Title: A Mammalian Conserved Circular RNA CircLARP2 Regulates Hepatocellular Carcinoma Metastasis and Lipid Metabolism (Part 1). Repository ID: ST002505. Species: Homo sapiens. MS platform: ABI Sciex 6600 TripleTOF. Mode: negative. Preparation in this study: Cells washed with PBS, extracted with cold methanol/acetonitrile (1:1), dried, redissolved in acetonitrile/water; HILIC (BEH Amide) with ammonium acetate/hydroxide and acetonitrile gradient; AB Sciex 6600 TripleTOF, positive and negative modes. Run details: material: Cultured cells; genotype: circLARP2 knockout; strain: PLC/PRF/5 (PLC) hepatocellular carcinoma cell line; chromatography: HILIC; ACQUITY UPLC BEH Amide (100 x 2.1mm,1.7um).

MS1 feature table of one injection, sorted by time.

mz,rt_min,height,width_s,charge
1503.9012,16.08,1.8e5,13,1
236.1058,16.08,1.8e5,114,-
401.0790,16.08,1.6e5,80,-
849.6782,16.08,1.3e5,6,1
1513.9390,16.12,7.5e5,9,1
1581.9277,16.12,2.5e5,9,1
1507.9201,16.12,2.5e5,9,1
1575.9100,16.12,1.5e5,9,1
930.7543,16.12,9.6e4,14,-
1333.9218,16.13,1.3e5,9,1
847.6636,16.13,1.2e5,10,-
724.6850,16.15,3.5e5,6,1
299.9200,16.15,1.1e5,71,-
1359.9374,16.17,1.1e6,9,1
1381.9205,16.17,2.7e5,9,1
714.6564,16.17,1.2e5,6,1
1471.9675,16.19,1.0e6,9,1
1539.9582,16.19,2.6e5,9,1
694.6743,16.19,1.6e5,6,1
1475.9177,16.21,2.5e5,7,1
1495.9672,16.21,1.9e5,15,1
1543.9101,16.21,1.4e5,10,1
1469.9058,16.21,1.2e5,8,1
1607.9503,16.21,9.9e4,6,1
1534.9541,16.21,9.8e4,7,-
1462.9946,16.22,1.3e5,11,-
221.1551,16.22,1.2e5,50,-
736.6847,16.24,1.4e5,7,1
1569.9273,16.24,1.3e5,8,1
1491.9079,16.24,1.0e5,6,1
1081.8174,16.26,6.8e5,6,1
1501.9264,16.26,3.6e5,7,1
1149.8052,16.26,2.7e5,6,1
384.9365,16.26,2.5e5,14,-
1497.9837,16.26,2.3e5,10,1
306.9200,16.26,1.7e5,14,-
1003.8004,16.26,1.4e5,6,1
1107.8337,16.26,1.4e5,7,1
953.8093,16.26,1.2e5,7,1
452.9243,16.26,1.1e5,15,-
